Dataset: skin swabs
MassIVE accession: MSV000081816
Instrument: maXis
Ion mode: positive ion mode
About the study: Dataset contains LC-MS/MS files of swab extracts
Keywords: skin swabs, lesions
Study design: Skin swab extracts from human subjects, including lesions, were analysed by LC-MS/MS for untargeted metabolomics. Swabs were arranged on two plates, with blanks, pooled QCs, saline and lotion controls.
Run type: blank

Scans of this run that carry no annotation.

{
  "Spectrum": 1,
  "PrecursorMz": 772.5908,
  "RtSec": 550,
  "productMz": [227.2031, 772.5934, 445.1253, 133.0860, 101.0512, 121.1039, 411.3993, 421.2250, 269.1795, 613.3239, 261.2228, 177.1157, 463.2275, 771.0111, 573.4014, 600.3483, 193.1122, 115.0753],
  "h": [100, 65, 16, 14, 13, 11, 11, 11, 10, 10, 10, 9, 9, 9, 9, 9, 8, 8]
}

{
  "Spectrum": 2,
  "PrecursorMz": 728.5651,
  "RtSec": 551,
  "productMz": [728.5643, 227.1983, 291.2296, 228.2050, 124.0882, 676.4017, 223.1041, 357.0345, 291.2921, 725.8514, 725.0225, 226.2155, 696.4944, 191.1400, 465.4167, 726.5257, 253.2278, 273.1481],
  "h": [100, 80, 32, 22, 14, 12, 10, 10, 10, 10, 10, 8, 8, 8, 8, 8, 8, 8]
}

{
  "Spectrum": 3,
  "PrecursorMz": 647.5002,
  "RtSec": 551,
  "productMz": [227.2007, 228.1190, 203.1771, 645.4698, 157.1239, 262.0081, 311.0396, 483.3712, 228.2089, 264.2686, 236.2383, 245.1947, 161.0663, 516.3051, 463.3914, 227.2311, 111.1092, 335.1921],
  "h": [100, 42, 25, 23, 23, 23, 22, 22, 20, 18, 17, 16, 15, 15, 14, 14, 14, 13]
}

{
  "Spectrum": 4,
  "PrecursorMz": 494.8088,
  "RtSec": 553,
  "productMz": [489.8034, 181.1972, 244.7959, 228.1232, 217.8169, 366.1825, 246.8056, 208.8792, 191.9061, 303.1671, 318.7856, 201.8649, 184.8875, 269.2755, 365.2723, 361.7932, 475.4037, 113.0912],
  "h": [100, 52, 50, 46, 43, 43, 40, 39, 37, 36, 35, 34, 32, 31, 31, 30, 30, 30]
}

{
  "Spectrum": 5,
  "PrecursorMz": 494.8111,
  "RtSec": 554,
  "productMz": [471.7987, 489.8023, 317.8088, 366.2419, 363.7896, 361.7924, 427.7989, 228.1188, 475.3681, 249.2622, 291.8419, 365.2490, 491.8172, 244.8767, 240.9890, 453.8175, 472.9647, 326.0648],
  "h": [100, 59, 56, 47, 46, 46, 41, 40, 37, 37, 36, 35, 34, 32, 31, 30, 30, 30]
}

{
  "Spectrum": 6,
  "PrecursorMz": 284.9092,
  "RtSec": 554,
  "productMz": [261.8945, 228.1207, 233.8960, 243.8817, 215.8882, 260.8662, 245.8880, 262.0681, 202.8695, 244.8889, 230.8672, 232.8713, 238.8781, 220.8752, 281.8966, 167.1794, 235.9051, 243.9359],
  "h": [100, 43, 42, 39, 38, 36, 34, 34, 33, 26, 26, 25, 25, 21, 19, 19, 18, 17]
}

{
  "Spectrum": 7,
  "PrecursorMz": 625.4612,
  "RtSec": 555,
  "productMz": [625.4680, 227.2017, 622.0297, 623.0223, 228.2074, 313.2835, 322.9922, 291.0999, 179.0627, 483.3730, 623.4539, 426.0010, 261.1463, 590.4756, 623.2723, 623.3340, 279.2664, 238.1072],
  "h": [100, 20, 17, 12, 10, 10, 9, 9, 8, 8, 7, 7, 6, 6, 6, 6, 6, 5]
}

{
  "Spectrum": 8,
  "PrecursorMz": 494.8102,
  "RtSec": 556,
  "productMz": [408.7993, 489.7981, 492.3926, 453.7947, 318.7974, 454.7732, 471.7812, 399.7215, 263.8246, 98.9922, 409.0518, 409.7876, 179.1003, 381.8110, 410.7868, 491.3801, 201.8633, 244.7916],
  "h": [100, 79, 67, 53, 48, 46, 46, 41, 40, 37, 34, 33, 30, 29, 28, 28, 25, 24]
}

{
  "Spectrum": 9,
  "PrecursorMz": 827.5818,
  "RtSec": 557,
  "productMz": [827.5894, 227.2005, 402.2133, 438.3521, 340.2258, 327.9735, 421.1768, 189.1098, 101.0705, 581.4231, 305.2517, 732.4508, 825.0526, 739.4164, 779.0319, 243.0708, 651.4069, 233.1767],
  "h": [100, 8, 7, 6, 6, 5, 5, 5, 5, 5, 5, 5, 5, 5, 5, 5, 4, 4]
}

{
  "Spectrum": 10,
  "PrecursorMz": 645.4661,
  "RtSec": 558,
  "productMz": [645.4703, 559.3580, 115.1104, 293.2084, 561.3656, 243.1755, 642.4283, 213.9801, 341.2095, 228.1146, 241.1027, 233.2300, 311.9634, 642.5317, 311.1769, 188.9054, 643.5353, 460.9789],
  "h": [100, 5, 4, 4, 4, 3, 3, 3, 3, 3, 3, 2, 2, 2, 2, 2, 2, 2]
}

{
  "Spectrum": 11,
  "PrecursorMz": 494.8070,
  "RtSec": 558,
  "productMz": [318.7909, 489.7987, 471.7964, 287.7950, 123.0901, 492.3907, 228.1191, 267.2677, 363.7979, 307.8025, 408.7818, 280.9188, 250.2168, 416.8174, 469.8033, 218.8627, 334.1010, 274.9779],
  "h": [100, 76, 54, 45, 40, 40, 36, 36, 35, 33, 32, 29, 28, 28, 28, 28, 28, 28]
}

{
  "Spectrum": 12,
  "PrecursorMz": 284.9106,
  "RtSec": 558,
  "productMz": [228.1200, 261.8917, 243.8859, 202.8667, 215.8918, 271.9234, 262.8957, 235.9072, 233.8941, 240.2297, 80.9471, 118.9655, 126.9666, 237.1461, 257.9152, 259.9123, 283.2858, 220.8676],
  "h": [100, 71, 31, 27, 26, 23, 22, 21, 19, 18, 18, 17, 17, 15, 14, 12, 12, 9]
}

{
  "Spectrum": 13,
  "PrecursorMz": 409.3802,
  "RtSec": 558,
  "productMz": [409.3771, 98.9827, 147.1174, 149.0046, 297.2493, 188.8778, 121.0876, 95.0855, 206.2051, 257.2206, 323.1486, 169.1610, 189.1647, 240.0053, 370.9163, 259.2397, 213.9470, 157.0295],
  "h": [100, 35, 35, 32, 31, 30, 29, 29, 28, 26, 25, 23, 23, 23, 23, 19, 15, 13]
}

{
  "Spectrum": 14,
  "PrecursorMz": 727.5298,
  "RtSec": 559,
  "productMz": [727.5331, 685.4342, 527.3604, 528.3484, 227.2015, 243.1498, 686.4403, 633.5106, 101.0634, 550.6136, 181.0762, 326.8270, 305.1533, 579.0642, 650.4236, 190.9050, 212.2087, 424.7994],
  "h": [100, 11, 7, 7, 4, 4, 3, 3, 3, 3, 3, 3, 3, 3, 3, 3, 3, 3]
}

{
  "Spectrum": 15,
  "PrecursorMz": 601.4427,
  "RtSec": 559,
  "productMz": [601.4399, 228.1181, 133.0842, 111.0825, 115.0711, 494.4431, 98.9844, 333.2776, 597.4656, 561.2940, 431.8892, 432.1002, 597.6777, 599.1976, 280.0707, 362.2693, 346.3125, 205.0864],
  "h": [100, 12, 5, 5, 5, 4, 4, 4, 4, 4, 3, 3, 3, 3, 3, 3, 3, 3]
}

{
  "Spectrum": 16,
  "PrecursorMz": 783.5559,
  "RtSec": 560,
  "productMz": [783.5513, 780.6088, 227.1948, 100.0730, 285.8159, 107.9757, 551.3371, 217.0190, 781.1789, 102.0965, 125.0795, 781.2955, 495.2686, 727.4990, 124.0679, 228.1940, 305.2443, 764.5631],
  "h": [100, 24, 19, 15, 15, 15, 14, 14, 14, 13, 12, 11, 11, 11, 10, 10, 10, 10]
}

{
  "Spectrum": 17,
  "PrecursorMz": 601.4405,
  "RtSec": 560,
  "productMz": [601.4465, 228.1189, 308.2258, 277.0937, 327.2546, 560.0115, 111.0530, 299.2544, 373.2144, 231.1496, 563.0444, 117.0946, 599.4611, 199.1371, 507.0795, 227.0314, 281.2719, 478.0958],
  "h": [100, 8, 6, 5, 4, 4, 4, 4, 4, 3, 3, 3, 3, 3, 3, 3, 3, 3]
}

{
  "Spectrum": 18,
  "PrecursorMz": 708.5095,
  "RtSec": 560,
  "productMz": [708.5161, 495.2686, 663.4528, 607.3881, 551.3237, 664.4526, 327.0770, 439.2036, 608.4077, 552.3296, 383.1336, 553.3304, 181.1119, 665.4574, 310.3104, 496.2972, 230.2078, 441.2184],
  "h": [100, 78, 71, 53, 39, 30, 28, 22, 21, 17, 13, 13, 11, 10, 10, 10, 9, 9]
}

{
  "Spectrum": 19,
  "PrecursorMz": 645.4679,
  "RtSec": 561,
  "productMz": [645.4705, 341.2089, 476.9468, 643.5923, 373.8297, 446.3072, 386.8142, 321.2329, 164.0879, 253.2776, 179.1542, 280.7935, 153.0674, 94.9398, 217.1911, 463.3865, 203.1084, 642.5136],
  "h": [100, 11, 11, 9, 9, 8, 8, 8, 7, 7, 7, 7, 7, 7, 7, 7, 6, 6]
}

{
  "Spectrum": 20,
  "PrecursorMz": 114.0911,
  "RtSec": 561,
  "productMz": [114.0907, 113.0692],
  "h": [100, 10]
}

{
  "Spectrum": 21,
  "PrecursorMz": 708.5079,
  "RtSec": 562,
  "productMz": [439.2018, 708.5090, 607.3865, 663.4547, 664.4538, 551.3247, 495.2628, 552.3351, 496.2780, 327.0708, 497.2729, 608.3910, 440.2127, 328.0818, 383.1468, 307.1093, 665.4510, 609.3939],
  "h": [100, 95, 86, 77, 49, 48, 44, 32, 22, 20, 16, 16, 12, 11, 10, 10, 10, 9]
}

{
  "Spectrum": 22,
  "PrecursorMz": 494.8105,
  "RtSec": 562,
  "productMz": [489.8127, 273.7965, 318.7953, 388.9801, 471.7935, 319.7798, 183.0974, 316.7877, 381.8051, 243.8083, 359.8271, 137.0094, 449.8750, 218.8678, 491.8031, 202.8082, 274.8001, 365.7932],
  "h": [100, 73, 47, 37, 36, 35, 31, 30, 29, 28, 25, 25, 25, 24, 24, 24, 24, 24]
}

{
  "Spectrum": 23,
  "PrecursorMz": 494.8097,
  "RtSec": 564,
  "productMz": [489.8007, 318.7906, 228.1149, 471.7932, 408.7801, 300.0255, 263.8568, 290.8056, 476.9642, 338.8745, 271.8087, 316.7961, 427.8076, 490.8453, 352.8050, 489.7656, 465.7989, 233.9044],
  "h": [100, 73, 63, 62, 48, 47, 45, 41, 38, 38, 37, 35, 35, 34, 34, 33, 33, 29]
}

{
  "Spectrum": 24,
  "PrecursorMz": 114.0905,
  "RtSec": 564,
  "productMz": [114.0907, 113.0714],
  "h": [100, 19]
}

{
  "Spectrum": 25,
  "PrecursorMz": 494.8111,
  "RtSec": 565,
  "productMz": [489.8098, 318.7957, 471.7941, 493.3024, 490.8124, 363.7922, 288.0816, 131.1063, 98.9850, 477.4544, 475.3797, 292.8016, 207.1463, 262.8582, 280.8171, 199.1490, 454.8082, 487.7893],
  "h": [100, 75, 51, 44, 41, 36, 33, 30, 28, 28, 27, 26, 25, 25, 23, 23, 22, 21]
}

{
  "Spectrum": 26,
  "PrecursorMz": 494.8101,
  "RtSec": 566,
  "productMz": [489.8083, 291.8048, 273.7965, 381.7888, 228.1178, 487.8133, 408.8081, 318.7929, 453.7814, 229.1369, 325.0810, 216.8697, 240.2252, 475.4006, 218.0558, 477.8522, 98.9854, 113.1282],
  "h": [100, 51, 51, 43, 40, 39, 35, 34, 33, 32, 29, 28, 27, 25, 24, 24, 24, 23]
}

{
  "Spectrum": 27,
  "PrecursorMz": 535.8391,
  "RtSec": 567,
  "productMz": [489.8094, 318.7926, 471.8065, 363.7891, 282.2878, 299.3129, 469.7986, 273.7936, 490.8177, 379.8145, 289.7901, 397.7955, 408.7948, 281.2924, 218.8691, 364.7964, 426.7982, 319.7964],
  "h": [100, 71, 54, 50, 45, 37, 36, 34, 31, 30, 27, 26, 25, 24, 20, 20, 20, 20]
}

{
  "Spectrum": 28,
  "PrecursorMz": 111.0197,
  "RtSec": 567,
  "productMz": [97.0108, 111.0176, 100.0116, 82.9290],
  "h": [100, 83, 73, 72]
}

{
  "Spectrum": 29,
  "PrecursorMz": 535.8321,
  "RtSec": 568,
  "productMz": [282.2786, 489.8156, 408.7856, 274.7989, 318.7949, 281.2976, 471.8012, 487.8086, 469.7945, 453.7752, 363.7941, 453.8135, 489.7617, 454.7701, 354.8046, 290.7945, 490.8034, 273.7957],
  "h": [100, 90, 59, 53, 43, 37, 37, 34, 34, 26, 26, 23, 18, 17, 17, 16, 16, 16]
}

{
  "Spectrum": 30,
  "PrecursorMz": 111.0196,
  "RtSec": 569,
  "productMz": [111.0194, 98.9613, 90.9991],
  "h": [100, 56, 14]
}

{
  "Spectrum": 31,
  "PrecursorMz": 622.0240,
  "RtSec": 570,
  "productMz": [619.5370, 620.4224, 620.4614, 221.0299, 299.1660, 505.3351, 620.3970, 226.8620, 238.1092, 315.2036, 540.0158, 444.6838, 379.9764, 340.9127, 589.0776, 228.1254, 361.9466, 564.6359],
  "h": [100, 96, 90, 86, 85, 79, 76, 74, 74, 72, 70, 68, 64, 63, 60, 57, 57, 54]
}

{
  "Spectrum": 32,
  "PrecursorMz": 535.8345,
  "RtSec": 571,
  "productMz": [489.8035, 282.2765, 471.7897, 408.7787, 274.8044, 363.7843, 281.2949, 426.7932, 318.8006, 299.2948, 221.1092, 453.7885, 494.8195, 246.8107, 504.1135, 251.2326, 395.8069, 512.8616],
  "h": [100, 78, 35, 26, 25, 23, 21, 20, 18, 18, 17, 17, 16, 16, 15, 15, 15, 14]
}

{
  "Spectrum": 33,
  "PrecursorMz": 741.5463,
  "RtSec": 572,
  "productMz": [741.5492, 251.0246, 738.4810, 641.4019, 421.3643, 228.1210, 435.3307, 739.4987, 303.2282, 402.3165, 523.1163, 543.3693, 119.0869, 220.0608, 325.0737, 663.4370, 541.3672, 700.9634],
  "h": [100, 17, 16, 13, 12, 12, 12, 11, 11, 11, 10, 10, 10, 10, 10, 10, 9, 9]
}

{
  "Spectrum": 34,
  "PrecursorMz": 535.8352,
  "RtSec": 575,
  "productMz": [489.8025, 453.7856, 471.7937, 282.2758, 408.7858, 363.7878, 491.3827, 316.7983, 494.8068, 228.1178, 426.7970, 317.8027, 318.7933, 327.1723, 274.8063, 118.9723, 364.8019, 295.8048],
  "h": [100, 77, 72, 67, 67, 43, 40, 39, 39, 37, 28, 28, 28, 27, 23, 21, 20, 19]
}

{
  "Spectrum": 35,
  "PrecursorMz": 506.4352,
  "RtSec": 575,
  "productMz": [183.2137, 113.1330, 265.1933, 250.9615, 186.0156, 448.4172, 163.0031, 449.4110, 264.0559, 228.0239, 293.0486, 468.1916, 485.8564, 450.8020, 382.8105, 232.0430, 504.4547, 503.3110],
  "h": [100, 56, 36, 29, 26, 26, 25, 24, 24, 23, 22, 22, 21, 20, 19, 19, 19, 19]
}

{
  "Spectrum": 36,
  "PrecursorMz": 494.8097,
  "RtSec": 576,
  "productMz": [489.8112, 319.7999, 276.8054, 487.8050, 316.8072, 268.1735, 381.7969, 185.0036, 493.2915, 492.2198, 217.8053, 274.8033, 363.7864, 427.7951, 337.8038, 320.7981, 408.7902, 289.7944],
  "h": [100, 41, 39, 37, 36, 35, 35, 34, 31, 30, 30, 28, 28, 28, 27, 26, 26, 25]
}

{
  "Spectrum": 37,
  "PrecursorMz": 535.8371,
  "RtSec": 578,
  "productMz": [282.2799, 489.8016, 318.7935, 469.7981, 381.8010, 408.7947, 363.7901, 290.7996, 471.7957, 451.7892, 291.7923, 362.3048, 454.7794, 453.7796, 493.4183, 246.7978, 281.2853, 489.8519],
  "h": [100, 90, 73, 64, 64, 49, 45, 41, 41, 31, 30, 29, 27, 26, 26, 24, 23, 23]
}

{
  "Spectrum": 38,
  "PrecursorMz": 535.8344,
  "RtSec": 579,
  "productMz": [489.8068, 318.7962, 274.8010, 408.7869, 282.2818, 471.7893, 406.7839, 363.7867, 532.4772, 271.7990, 361.7966, 469.7990, 262.8624, 102.1303, 491.3856, 273.7891, 319.8021, 223.0868],
  "h": [100, 47, 34, 30, 29, 29, 24, 24, 21, 20, 19, 19, 16, 16, 15, 14, 14, 13]
}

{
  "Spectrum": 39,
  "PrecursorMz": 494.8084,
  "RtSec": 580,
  "productMz": [489.8036, 471.7993, 318.7950, 408.7897, 488.8129, 255.0850, 289.8069, 262.0626, 265.1853, 228.1157, 113.9400, 398.0980, 319.7963, 489.7402, 234.0380, 300.1372, 336.7948, 345.0560],
  "h": [100, 54, 46, 35, 33, 27, 27, 25, 24, 23, 23, 22, 21, 21, 21, 21, 21, 21]
}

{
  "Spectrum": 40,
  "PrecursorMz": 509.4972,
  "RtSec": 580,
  "productMz": [282.2801, 254.2485, 226.2187, 281.2939, 82.9914, 271.2761, 197.1452, 299.3478, 109.1015, 262.0477, 265.2028, 507.4065, 507.3066, 301.1272, 336.8129, 507.4377, 466.9714, 270.8123],
  "h": [100, 96, 66, 58, 51, 48, 45, 37, 31, 31, 29, 28, 26, 26, 26, 25, 25, 24]
}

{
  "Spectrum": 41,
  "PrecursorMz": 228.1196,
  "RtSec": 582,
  "productMz": [186.9845, 140.0767, 225.0274, 114.9787, 200.9565, 101.9642, 202.0000, 174.0156],
  "h": [100, 69, 53, 51, 45, 42, 40, 29]
}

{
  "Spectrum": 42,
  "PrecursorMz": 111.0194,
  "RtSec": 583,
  "productMz": [111.0186, 100.0128, 97.0110],
  "h": [100, 81, 80]
}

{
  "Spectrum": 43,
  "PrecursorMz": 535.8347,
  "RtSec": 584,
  "productMz": [489.8075, 471.7927, 363.7955, 426.8053, 318.7896, 381.8033, 408.7761, 512.8207, 289.7881, 336.8047, 274.8048, 379.7818, 282.2971, 453.7954, 512.8706, 487.8138, 253.0409, 172.8627],
  "h": [100, 51, 34, 34, 32, 23, 21, 19, 18, 18, 18, 18, 15, 15, 15, 14, 13, 13]
}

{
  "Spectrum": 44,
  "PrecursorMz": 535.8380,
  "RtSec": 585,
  "productMz": [489.8028, 318.7906, 282.2767, 408.8018, 381.7981, 363.7936, 281.2932, 471.8046, 273.7922, 512.8264, 290.7971, 280.8632, 426.8071, 469.7970, 494.8141, 379.8016, 283.2737, 91.1225],
  "h": [100, 75, 39, 39, 30, 29, 27, 24, 22, 19, 18, 18, 17, 17, 15, 14, 14, 14]
}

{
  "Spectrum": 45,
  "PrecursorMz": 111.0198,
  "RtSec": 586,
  "productMz": [111.0190, 88.0057],
  "h": [100, 84]
}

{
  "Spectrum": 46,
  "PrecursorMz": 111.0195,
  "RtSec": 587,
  "productMz": [83.9946, 111.0215, 97.0115, 100.0102],
  "h": [100, 88, 84, 66]
}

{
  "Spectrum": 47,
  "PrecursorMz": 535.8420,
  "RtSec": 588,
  "productMz": [471.8011, 489.8055, 318.7900, 363.7911, 381.8054, 507.8183, 274.7987, 316.8015, 487.8078, 379.7793, 319.7950, 408.7848, 427.8020, 228.1192, 336.8015, 512.8223, 426.8049, 490.8117],
  "h": [100, 93, 44, 42, 35, 35, 35, 33, 30, 29, 29, 29, 28, 26, 25, 23, 22, 21]
}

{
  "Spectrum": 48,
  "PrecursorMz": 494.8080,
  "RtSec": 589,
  "productMz": [318.7929, 408.8167, 381.7953, 219.1494, 414.1823, 419.9510, 456.0374, 489.7978, 490.8121, 290.8000, 275.7968, 406.3681, 447.8270, 274.8041, 260.8046, 364.2189, 349.2483, 382.7997],
  "h": [100, 42, 41, 36, 33, 31, 30, 30, 30, 28, 28, 27, 26, 26, 25, 25, 24, 24]
}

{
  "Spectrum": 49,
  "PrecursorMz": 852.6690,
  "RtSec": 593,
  "productMz": [227.1997, 852.6760, 283.2616, 228.2048, 284.2700, 133.0954, 327.2843, 285.2630, 100.1126, 835.6411, 549.3337, 636.9766, 771.5911, 190.9009, 503.4259, 655.9791],
  "h": [100, 96, 96, 22, 18, 4, 4, 3, 3, 3, 3, 2, 2, 2, 2, 2]
}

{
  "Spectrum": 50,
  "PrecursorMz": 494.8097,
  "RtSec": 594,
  "productMz": [318.7928, 489.8064, 471.7929, 370.7847, 408.7909, 273.7881, 426.7973, 245.7960, 494.8051, 363.7835, 364.7989, 197.0803, 201.8030, 455.2534, 453.7786, 379.7848, 172.0048, 411.7175],
  "h": [100, 59, 36, 32, 32, 28, 28, 28, 27, 27, 25, 24, 23, 23, 23, 23, 22, 22]
}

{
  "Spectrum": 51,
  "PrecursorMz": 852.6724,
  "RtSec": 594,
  "productMz": [283.2621, 227.2003, 852.6767, 228.2032, 284.2655, 327.2888, 285.2642, 179.1764, 359.2706, 812.7886, 514.9189, 228.1206, 281.2538, 117.0910, 315.2588, 257.1580, 219.2117, 271.2374],
  "h": [100, 99, 95, 28, 15, 5, 5, 3, 3, 3, 3, 3, 3, 3, 3, 3, 2, 2]
}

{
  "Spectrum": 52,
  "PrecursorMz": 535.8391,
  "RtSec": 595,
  "productMz": [489.8073, 318.7909, 363.7900, 282.2775, 408.7802, 426.7973, 381.8028, 490.8049, 319.7914, 453.7791, 274.8000, 290.7957, 487.8252, 469.8172, 190.9038, 363.8177, 512.8377, 507.8210],
  "h": [100, 90, 54, 51, 47, 45, 44, 43, 42, 41, 37, 35, 32, 32, 31, 30, 30, 30]
}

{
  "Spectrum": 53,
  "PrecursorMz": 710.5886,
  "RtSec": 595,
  "productMz": [710.5864, 707.1567, 313.1454, 420.2697, 369.0882, 190.8979, 228.1234, 486.8996, 447.4424, 666.1232, 487.3839, 505.3506, 353.1763, 616.7253, 495.2648, 378.0541, 489.6988, 677.8735],
  "h": [100, 10, 8, 8, 8, 7, 7, 7, 6, 6, 6, 6, 5, 5, 5, 5, 5, 5]
}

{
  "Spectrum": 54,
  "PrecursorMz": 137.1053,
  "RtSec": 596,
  "productMz": [137.1075, 137.0834, 136.1114],
  "h": [100, 17, 11]
}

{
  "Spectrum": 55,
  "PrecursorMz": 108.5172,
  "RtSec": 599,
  "productMz": [98.0126, 77.9974, 87.0038, 86.0076, 90.9496, 79.0295, 89.0073, 98.0654, 85.9412],
  "h": [100, 85, 55, 49, 41, 29, 18, 17, 15]
}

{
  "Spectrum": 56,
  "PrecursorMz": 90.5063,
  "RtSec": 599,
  "productMz": [88.0039, 87.0047, 89.0009, 79.9977, 84.9936],
  "h": [100, 55, 26, 13, 10]
}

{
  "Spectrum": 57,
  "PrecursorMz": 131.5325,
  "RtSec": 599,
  "productMz": [111.0188, 112.0176, 91.0080, 120.0175, 115.9601, 124.9639, 120.9659, 110.0091, 118.9697, 126.9291, 128.9632, 108.9614, 121.9665, 100.0141, 116.9592, 108.9104, 113.9605, 118.9351],
  "h": [100, 69, 42, 35, 30, 28, 25, 25, 23, 22, 21, 20, 20, 18, 18, 16, 16, 15]
}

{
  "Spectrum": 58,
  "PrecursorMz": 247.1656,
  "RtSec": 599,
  "productMz": [124.0875, 247.1625, 206.1430, 189.1186, 137.9585, 172.8393, 177.9857, 229.1310, 137.0684, 241.9848, 182.9799, 222.9565, 181.9715, 211.8656],
  "h": [100, 54, 44, 23, 22, 21, 21, 20, 20, 18, 15, 13, 6, 4]
}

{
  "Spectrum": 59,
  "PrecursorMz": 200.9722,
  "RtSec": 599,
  "productMz": [200.9711, 178.9616, 135.9670, 160.9680, 177.9812, 159.9673, 114.9536, 137.9576, 180.9806, 148.9597, 176.9626, 115.9631, 158.9433, 131.9699, 124.9645, 106.9917, 128.9535, 125.9629],
  "h": [100, 80, 66, 64, 56, 53, 51, 42, 36, 32, 32, 31, 30, 30, 29, 29, 29, 28]
}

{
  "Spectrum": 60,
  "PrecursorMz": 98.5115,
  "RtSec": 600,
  "productMz": [87.0034, 96.0099, 88.0035, 90.0099, 97.0077, 78.0000, 91.0086, 89.0013, 78.9972, 87.8821],
  "h": [100, 30, 23, 15, 13, 12, 8, 7, 6, 3]
}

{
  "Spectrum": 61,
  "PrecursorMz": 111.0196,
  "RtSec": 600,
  "productMz": [111.0201, 87.0035, 99.0134, 100.0125, 88.0039, 97.0075, 77.9986, 91.0065, 96.0085, 109.0205, 90.0054, 79.9954, 78.9972, 98.0063, 89.0005],
  "h": [100, 55, 55, 31, 18, 13, 13, 11, 11, 11, 6, 5, 4, 4, 3]
}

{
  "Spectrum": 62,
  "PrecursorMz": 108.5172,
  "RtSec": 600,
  "productMz": [87.0047, 96.0099, 98.0136, 77.9980, 90.9477, 86.0040, 99.9490, 99.0122, 103.0481, 100.9425, 90.9015, 89.9287, 97.9303, 97.9491],
  "h": [100, 60, 50, 34, 31, 27, 26, 20, 18, 12, 12, 5, 4, 2]
}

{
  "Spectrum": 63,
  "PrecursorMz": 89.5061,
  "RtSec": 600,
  "productMz": [87.0036, 77.9990, 88.0043, 82.9981],
  "h": [100, 41, 18, 8]
}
